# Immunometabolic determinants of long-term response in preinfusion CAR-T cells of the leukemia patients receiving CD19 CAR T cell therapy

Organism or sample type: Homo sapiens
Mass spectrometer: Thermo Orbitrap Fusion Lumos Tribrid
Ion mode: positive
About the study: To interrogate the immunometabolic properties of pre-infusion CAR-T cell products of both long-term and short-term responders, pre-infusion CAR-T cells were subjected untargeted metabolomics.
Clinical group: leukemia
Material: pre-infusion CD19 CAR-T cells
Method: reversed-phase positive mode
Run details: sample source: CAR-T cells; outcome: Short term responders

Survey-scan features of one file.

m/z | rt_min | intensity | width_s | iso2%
422.788 | 0.96 | 1.4e6 | 3 | -
403.029 | 0.96 | 1.3e6 | 3 | -
112.896 | 0.96 | 1.1e6 | 2 | -
185.990 | 0.96 | 8.7e5 | 2 | -
656.620 | 0.97 | 1.6e6 | 2 | -
532.650 | 0.97 | 1.5e6 | 2 | -
412.739 | 0.97 | 1.5e6 | 2 | -
648.567 | 0.97 | 1.5e6 | 2 | -
298.818 | 0.97 | 1.5e6 | 2 | -
140.903 | 0.97 | 1.4e6 | 2 | -
474.691 | 0.97 | 1.3e6 | 2 | -
658.617 | 0.97 | 1.3e6 | 2 | -
716.575 | 0.97 | 1.1e6 | 2 | -
714.578 | 0.97 | 1.1e6 | 2 | -
416.733 | 0.97 | 1.1e6 | 2 | -
596.664 | 0.97 | 1.0e6 | 2 | -
260.862 | 0.97 | 1.0e6 | 2 | -
528.656 | 0.97 | 9.5e5 | 2 | -
654.623 | 0.97 | 8.2e5 | 2 | -
614.634 | 0.97 | 6.3e5 | 2 | -
672.593 | 0.97 | 5.8e5 | 2 | -
258.865 | 0.98 | 1.5e6 | 3 | -
124.052 | 0.98 | 1.5e6 | 2 | -
460.762 | 0.98 | 1.3e6 | 3 | -
402.803 | 0.98 | 1.1e6 | 3 | -
600.659 | 0.98 | 1.1e6 | 2 | -
131.118 | 0.99 | 1.5e6 | 2 | -
344.845 | 0.99 | 1.1e6 | 3 | -
126.022 | 0.99 | 9.9e5 | 3 | -
358.821 | 0.99 | 6.9e5 | 3 | -
322.863 | 0.99 | 6.3e5 | 3 | -
143.988 | 0.99 | 4.1e5 | 3 | -
462.806 | 1.00 | 1.2e6 | 3 | -
278.881 | 1.00 | 8.3e5 | 4 | -
520.765 | 1.00 | 6.9e5 | 3 | -
120.966 | 1.00 | 6.1e5 | 11 | -
582.765 | 1.00 | 4.9e5 | 2 | -
546.789 | 1.00 | 4.8e5 | 2 | -
464.804 | 1.00 | 4.2e5 | 2 | -
560.783 | 1.00 | 4.2e5 | 2 | -
522.762 | 1.00 | 3.5e5 | 2 | -
522.989 | 1.00 | 2.7e5 | 3 | -
524.806 | 1.01 | 9.2e5 | 2 | -
398.840 | 1.01 | 8.1e5 | 6 | -
644.765 | 1.01 | 6.6e5 | 2 | -
240.925 | 1.01 | 6.5e5 | 6 | -
333.965 | 1.01 | 6.4e5 | 2 | -
311.983 | 1.01 | 6.3e5 | 2 | -
764.724 | 1.01 | 6.3e5 | 2 | -
132.065 | 1.01 | 6.2e5 | 31 | -
214.006 | 1.01 | 5.8e5 | 2 | -
244.896 | 1.01 | 5.3e5 | 3 | -
420.822 | 1.01 | 4.2e5 | 3 | -
139.112 | 1.01 | 3.9e5 | 183 | -
884.683 | 1.01 | 2.8e5 | 3 | -
280.092 | 1.01 | 2.8e5 | 3 | -
409.904 | 1.01 | 2.7e5 | 3 | -
431.942 | 1.01 | 2.7e5 | 2 | -
520.997 | 1.01 | 2.2e5 | 6 | -
461.041 | 1.02 | 1.5e6 | 5 | 32
742.742 | 1.02 | 1.3e6 | 3 | -
600.802 | 1.02 | 9.2e5 | 6 | -
124.039 | 1.02 | 7.1e5 | 8 | -
126.055 | 1.02 | 6.5e5 | 9 | -
581.000 | 1.02 | 6.4e5 | 4 | -
862.700 | 1.02 | 5.6e5 | 2 | -
784.941 | 1.02 | 5.1e5 | 3 | -
209.073 | 1.02 | 4.9e5 | 4 | -
664.982 | 1.02 | 4.3e5 | 6 | -
518.999 | 1.02 | 3.9e5 | 3 | -
131.052 | 1.02 | 3.8e5 | 20 | -
904.899 | 1.02 | 3.7e5 | 2 | -
170.165 | 1.02 | 3.6e5 | 2 | -
638.757 | 1.02 | 3.6e5 | 6 | -
152.032 | 1.02 | 3.5e5 | 3 | -
518.799 | 1.02 | 3.4e5 | 3 | -
720.760 | 1.02 | 3.1e5 | 3 | -
115.075 | 1.02 | 3.1e5 | 30 | -
283.019 | 1.02 | 2.9e5 | 6 | -
840.718 | 1.02 | 2.8e5 | 6 | -
982.658 | 1.02 | 2.6e5 | 5 | -
545.023 | 1.02 | 2.0e5 | 3 | -
758.716 | 1.02 | 1.8e5 | 6 | -
960.677 | 1.02 | 1.8e5 | 6 | -
722.940 | 1.02 | 1.8e5 | 2 | -
197.117 | 1.02 | 1.6e5 | 7 | -
762.959 | 1.03 | 1.4e6 | 4 | -
882.917 | 1.03 | 8.8e5 | 4 | -
325.027 | 1.03 | 7.7e5 | 4 | -
480.843 | 1.03 | 5.0e5 | 6 | -
139.050 | 1.03 | 4.7e5 | 12 | -
147.065 | 1.03 | 4.5e5 | 4 | -
129.055 | 1.03 | 4.0e5 | 10 | -
221.042 | 1.03 | 3.9e5 | 5 | -
1002.876 | 1.03 | 3.9e5 | 5 | -
155.070 | 1.03 | 3.4e5 | 180 | -
360.884 | 1.03 | 3.1e5 | 7 | -
143.107 | 1.03 | 2.8e5 | 34 | -
444.986 | 1.03 | 2.7e5 | 3 | -
167.070 | 1.03 | 2.6e5 | 17 | -
1122.834 | 1.03 | 2.2e5 | 3 | -
458.861 | 1.03 | 2.1e5 | 5 | -
409.961 | 1.03 | 2.0e5 | 2 | -
171.101 | 1.03 | 2.0e5 | 15 | -
160.060 | 1.03 | 2.0e5 | 56 | -
102.055 | 1.03 | 1.9e5 | 4 | -
149.035 | 1.03 | 1.6e5 | 27 | -
621.018 | 1.04 | 1.1e6 | 4 | -
761.193 | 1.04 | 1.0e6 | 3 | -
419.056 | 1.04 | 1.0e6 | 4 | -
506.172 | 1.04 | 8.7e5 | 3 | -
183.086 | 1.04 | 8.7e5 | 3 | -
165.076 | 1.04 | 8.5e5 | 4 | -
783.175 | 1.04 | 7.1e5 | 3 | -
860.935 | 1.04 | 6.1e5 | 3 | -
539.015 | 1.04 | 6.1e5 | 4 | -
903.133 | 1.04 | 6.0e5 | 3 | -
658.974 | 1.04 | 4.6e5 | 3 | -
1023.092 | 1.04 | 3.9e5 | 3 | -
517.033 | 1.04 | 3.2e5 | 4 | -
740.976 | 1.04 | 3.1e5 | 4 | -
196.961 | 1.04 | 2.9e5 | 6 | -
157.122 | 1.04 | 2.7e5 | 102 | -
1078.869 | 1.04 | 2.7e5 | 3 | -
253.008 | 1.04 | 2.4e5 | 7 | -
165.091 | 1.04 | 2.3e5 | 180 | -
133.049 | 1.05 | 1.3e6 | 3 | -
137.132 | 1.05 | 1.0e6 | 6 | -
183.053 | 1.05 | 8.5e5 | 3 | -
115.039 | 1.05 | 8.5e5 | 5 | -
125.023 | 1.05 | 7.5e5 | 5 | -
176.139 | 1.05 | 5.6e5 | 3 | -
739.211 | 1.05 | 5.6e5 | 2 | -
417.171 | 1.05 | 5.4e5 | 2 | -
197.066 | 1.05 | 4.4e5 | 4 | -
335.095 | 1.05 | 3.5e5 | 4 | -
143.034 | 1.05 | 3.2e5 | 31 | -
117.066 | 1.05 | 3.0e5 | 4 | -
151.075 | 1.05 | 2.9e5 | 35 | -
958.912 | 1.05 | 2.7e5 | 3 | -
838.953 | 1.05 | 2.5e5 | 2 | -
265.112 | 1.05 | 2.3e5 | 3 | -
404.176 | 1.05 | 2.2e5 | 2 | -
151.024 | 1.05 | 1.7e5 | 15 | -
1056.889 | 1.05 | 1.7e5 | 2 | -
214.092 | 1.05 | 1.6e5 | 3 | -
447.068 | 1.06 | 7.5e5 | 3 | -
346.041 | 1.06 | 5.2e5 | 3 | -
139.075 | 1.06 | 4.8e5 | 153 | -
324.059 | 1.06 | 4.7e5 | 3 | -
157.086 | 1.06 | 3.0e5 | 35 | -
341.108 | 1.06 | 2.6e5 | 2 | -
140.070 | 1.06 | 2.3e5 | 10 | -
219.048 | 1.06 | 2.3e5 | 6 | -
114.066 | 1.06 | 1.9e5 | 17 | -
698.778 | 1.06 | 1.9e5 | 5 | -
578.819 | 1.06 | 1.8e5 | 5 | -
274.991 | 1.06 | 1.8e5 | 8 | -
469.050 | 1.06 | 1.8e5 | 3 | -
241.216 | 1.06 | 1.7e5 | 39 | -
149.133 | 1.06 | 1.6e5 | 34 | -
131.081 | 1.07 | 5.3e5 | 7 | -
111.044 | 1.07 | 3.8e5 | 31 | -
127.075 | 1.07 | 3.7e5 | 6 | -
141.055 | 1.07 | 2.7e5 | 181 | -
139.039 | 1.07 | 2.5e5 | 39 | -
818.737 | 1.07 | 1.9e5 | 5 | -
138.066 | 1.07 | 1.7e5 | 16 | -
137.132 | 1.08 | 1.0e6 | 3 | -
167.048 | 1.08 | 8.9e5 | 4 | -
189.031 | 1.08 | 3.2e5 | 4 | -
363.090 | 1.09 | 7.5e5 | 5 | -
125.060 | 1.09 | 3.8e5 | 180 | -
123.117 | 1.09 | 3.4e5 | 8 | -
155.107 | 1.09 | 3.0e5 | 180 | -
135.080 | 1.09 | 2.1e5 | 127 | -
546.788 | 1.09 | 1.9e5 | 6 | -
127.039 | 1.10 | 8.3e5 | 12 | -
129.066 | 1.10 | 7.7e5 | 11 | -
489.115 | 1.10 | 3.2e5 | 3 | -
347.094 | 1.10 | 2.9e5 | 3 | -
116.071 | 1.10 | 2.8e5 | 11 | -
143.070 | 1.10 | 2.7e5 | 29 | -
129.091 | 1.10 | 2.6e5 | 83 | -
154.131 | 1.10 | 1.7e5 | 34 | -
342.848 | 1.11 | 6.6e5 | 6 | -
138.054 | 1.11 | 3.5e5 | 11 | -
185.190 | 1.11 | 2.4e5 | 29 | -
181.122 | 1.11 | 2.4e5 | 29 | -
402.803 | 1.11 | 1.9e5 | 6 | -
258.865 | 1.11 | 1.8e5 | 4 | -
269.248 | 1.12 | 4.5e5 | 63 | -
153.091 | 1.12 | 4.2e5 | 178 | -
113.023 | 1.12 | 3.2e5 | 180 | -
135.044 | 1.12 | 3.0e5 | 84 | -
113.096 | 1.12 | 2.3e5 | 29 | -
256.821 | 1.12 | 2.1e5 | 5 | -
340.803 | 1.12 | 2.1e5 | 6 | -
582.765 | 1.12 | 1.6e5 | 4 | -
199.169 | 1.13 | 8.8e5 | 184 | -
